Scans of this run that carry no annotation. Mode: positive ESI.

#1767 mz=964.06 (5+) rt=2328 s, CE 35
746.52 17
854.68 9
889.67 9
903.24 33
911.04 11
911.80 12
924.28 9
932.34 14
937.72 10
942.45 12
946.23 32
947.43 12
952.23 12
1147.42 14
1152.09 19
1171.33 11
1203.83 100
1204.44 94

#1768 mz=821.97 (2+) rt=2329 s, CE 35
545.26 8
632.45 18
656.62 22
665.45 92
666.10 30
719.42 32
722.24 71
790.48 60
791.62 15
799.87 10
803.85 39
804.50 45
805.47 11
903.54 28
906.56 13
1016.68 13
1329.80 100
1330.84 53

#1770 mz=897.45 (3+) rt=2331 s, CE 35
535.26 53
648.42 22
688.42 5
777.44 18
861.31 10
879.51 5
948.55 7
957.36 10
966.33 15
966.98 7
999.80 7
1003.76 5
1013.20 12
1022.24 47
1064.49 5
1069.58 12
1078.74 100
1272.86 26

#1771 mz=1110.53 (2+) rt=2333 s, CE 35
668.36 22
802.45 9
811.75 100
924.03 12
924.75 15
933.25 43
990.41 12
1045.66 9
1092.73 18
1258.55 9
1276.65 12
1438.76 13
1439.71 24
1551.83 22
1552.74 34
1714.74 9
1715.77 19
1987.14 12

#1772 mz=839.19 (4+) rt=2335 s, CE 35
605.49 13
758.45 68
759.48 12
764.98 20
770.68 95
808.22 42
821.07 16
821.81 22
825.21 20
826.11 100
827.35 13
854.26 15
860.26 35
896.50 17
987.64 15
1016.68 19
1298.67 17
1299.30 18

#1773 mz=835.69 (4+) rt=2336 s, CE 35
758.51 94
759.48 34
764.88 28
765.87 45
802.88 21
803.79 26
816.76 29
817.82 29
819.85 28
822.02 69
822.71 100
855.65 33
896.60 18
991.68 19
1009.39 44
1068.43 23
1077.27 50
1291.93 40

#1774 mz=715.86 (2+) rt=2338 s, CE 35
527.38 20
590.91 77
591.60 17
634.58 53
690.34 59
693.85 51
697.87 68
698.62 26
706.04 25
706.90 92
803.45 57
966.56 100
1067.61 100
1068.62 18
1180.62 55
1197.67 48
1284.60 38
1302.81 31

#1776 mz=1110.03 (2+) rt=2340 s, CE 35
668.46 8
802.79 10
811.72 100
869.25 5
933.08 7
990.36 7
1092.42 6
1275.65 6
1438.71 9
1439.72 6
1551.71 16
1552.79 11
1714.78 8
1715.84 5
1986.00 6
1987.02 5

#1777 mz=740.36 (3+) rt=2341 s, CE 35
404.38 21
505.33 23
629.49 38
638.56 40
668.41 79
710.80 100
711.45 45
720.01 22
728.84 55
776.53 55
781.49 64
858.10 45
860.19 28
869.32 23
908.61 47
928.10 44
944.54 30
993.65 56

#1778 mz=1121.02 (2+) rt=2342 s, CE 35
548.31 9
620.26 68
621.29 11
822.72 14
1001.39 8
1039.29 9
1048.39 100
1057.06 52
1057.67 56
1090.02 11
1090.67 10
1099.36 15
1103.45 44
1104.34 14
1493.91 15
1603.87 11
1621.89 58
1622.96 36

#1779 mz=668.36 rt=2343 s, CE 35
234.10 18
304.14 22
321.98 13
328.15 10
372.83 10
390.29 8
391.16 11
404.35 31
407.14 30
435.17 11
504.21 25
505.36 10
522.24 19
589.35 12
615.40 10
632.40 25
633.47 9
650.38 100

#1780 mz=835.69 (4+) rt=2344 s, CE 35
758.47 72
759.65 33
765.30 23
766.10 27
803.73 29
817.69 16
818.32 26
821.76 17
822.65 100
855.77 26
896.52 15
991.81 18
1009.48 23
1010.44 15
1068.43 22
1077.04 24
1077.72 22
1291.81 26

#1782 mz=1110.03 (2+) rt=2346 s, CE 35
668.42 8
802.49 5
803.15 5
811.73 100
990.33 7
1092.49 6
1257.60 4
1275.68 6
1438.66 9
1439.70 4
1551.72 16
1552.73 10
1714.86 7
1715.92 5
1985.95 5
1986.98 6

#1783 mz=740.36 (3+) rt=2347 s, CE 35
404.20 16
505.38 16
629.44 25
638.51 31
668.44 54
710.96 100
728.78 37
776.34 31
781.45 44
858.12 29
860.17 19
869.27 15
908.37 24
928.10 32
944.56 20
993.64 36
1045.64 14
1174.60 15

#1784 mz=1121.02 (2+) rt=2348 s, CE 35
548.28 7
620.22 48
621.33 8
758.68 6
822.76 12
1001.39 7
1039.30 6
1048.03 39
1048.73 41
1057.34 100
1090.40 14
1098.95 7
1103.06 18
1103.89 30
1493.86 12
1603.91 7
1621.91 44
1622.92 24

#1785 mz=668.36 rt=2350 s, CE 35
234.24 16
304.09 19
322.06 12
373.13 10
390.97 9
404.28 27
407.17 30
435.13 12
476.27 8
494.17 7
504.26 23
505.40 8
522.26 19
589.24 7
615.50 9
632.37 24
633.45 10
650.34 100

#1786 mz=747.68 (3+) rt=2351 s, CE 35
620.28 100
621.29 23
667.95 19
729.75 18
733.25 26
735.73 15
736.34 17
811.52 95
812.21 71
869.28 16
880.03 17
880.76 14
948.32 28
990.78 19
1004.78 36
1039.78 15
1048.37 31
1057.42 17

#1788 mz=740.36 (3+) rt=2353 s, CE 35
404.20 20
505.31 21
629.62 27
638.52 43
668.36 75
710.85 100
711.47 29
719.86 19
728.74 53
776.50 51
781.46 62
858.03 34
860.21 22
869.29 21
908.42 28
928.08 34
944.60 31
993.73 49

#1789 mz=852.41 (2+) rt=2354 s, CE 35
452.30 37
523.37 79
622.45 23
723.52 36
824.49 100
825.57 30
834.37 25
835.14 23
880.40 24
937.56 51
1065.66 32
1145.41 26
1152.68 67
1153.74 29
1163.50 34
1181.50 31
1234.57 24
1252.53 21

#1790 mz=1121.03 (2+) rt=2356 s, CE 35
548.26 6
620.30 46
621.37 8
822.48 7
1001.43 6
1048.05 35
1048.69 40
1057.33 100
1058.31 5
1090.36 13
1099.08 10
1103.18 24
1103.94 25
1493.90 11
1494.90 6
1603.87 6
1621.96 44
1622.97 21

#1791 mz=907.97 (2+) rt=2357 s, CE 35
486.27 4
692.28 12
710.30 18
728.49 17
777.99 32
786.21 21
786.96 59
843.44 5
875.15 4
889.43 9
890.44 7
1087.59 100
1088.72 4
1186.65 13

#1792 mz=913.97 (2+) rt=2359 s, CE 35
470.22 5
498.20 7
544.35 5
694.30 9
722.36 7
728.51 13
792.97 100
793.79 5
843.54 9
857.42 6
874.11 4
881.87 12
882.87 7
894.93 6
895.56 10
896.61 4
1087.57 77
1416.67 38

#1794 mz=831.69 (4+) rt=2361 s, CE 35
605.52 16
661.85 14
758.54 35
760.54 14
773.22 38
798.17 17
814.26 21
816.22 13
818.61 100
932.55 13
1001.85 84
1045.60 13
1058.15 23
1058.80 19
1069.24 23
1108.91 19
1240.44 13
1283.80 13

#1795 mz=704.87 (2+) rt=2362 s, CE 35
404.18 23
446.94 22
505.30 34
570.93 20
579.80 15
610.31 36
668.36 73
686.76 54
695.84 27
723.25 23
741.44 16
763.47 14
781.54 100
886.35 18
944.54 95
1045.74 64
1157.54 14
1158.62 46

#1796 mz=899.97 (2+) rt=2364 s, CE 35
371.18 6
470.19 5
686.13 27
694.36 17
712.36 15
728.50 11
770.21 9
779.23 100
882.18 6
1087.60 81
1088.62 29
1186.71 8
1370.82 11
1371.77 5

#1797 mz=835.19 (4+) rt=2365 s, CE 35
379.88 25
605.60 22
758.47 66
759.48 53
765.43 100
780.00 29
780.74 26
802.86 41
803.47 27
817.25 22
820.07 19
821.97 59
822.60 49
932.66 25
951.32 21
1008.55 34
1009.24 70
1291.49 38

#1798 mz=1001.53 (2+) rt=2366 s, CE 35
758.53 43
773.00 13
829.73 100
845.54 38
886.72 18
932.58 87
933.62 13
935.71 15
943.71 23
944.34 97
984.38 24
1045.60 89
1046.68 18
1070.69 17
1187.75 77
1188.85 16
1300.81 34
1413.89 12

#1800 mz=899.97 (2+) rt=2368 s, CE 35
371.20 7
470.24 6
685.91 14
686.54 5
694.34 16
695.45 4
712.45 16
728.49 11
769.95 6
779.21 100
1087.62 86
1088.67 28
1186.69 9
1370.79 9

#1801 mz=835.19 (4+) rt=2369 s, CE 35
596.66 22
758.70 63
759.53 36
765.25 90
780.16 60
797.16 20
802.93 55
816.78 25
817.62 34
820.24 21
822.08 100
932.50 29
1008.59 53
1009.28 40
1045.75 21
1065.21 27
1203.87 25
1290.96 42

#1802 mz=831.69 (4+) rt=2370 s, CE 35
758.52 63
759.64 51
773.19 22
780.43 100
797.26 21
814.41 23
816.61 47
817.79 42
818.56 87
882.29 30
932.49 22
951.47 23
1000.41 23
1001.75 66
1009.57 51
1045.64 20
1058.33 34
1108.71 21

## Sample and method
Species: Homo sapiens
Acquired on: Thermo LTQ XL
This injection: method: gel loaded with 2ug_Protein; fraction: gel slice E; material: sweat; treatment: exercise on treadmill; chromatography: Reversed phase; Easy-Spray PepMap 50µm x 150µm, 100Å, 2µm
Project: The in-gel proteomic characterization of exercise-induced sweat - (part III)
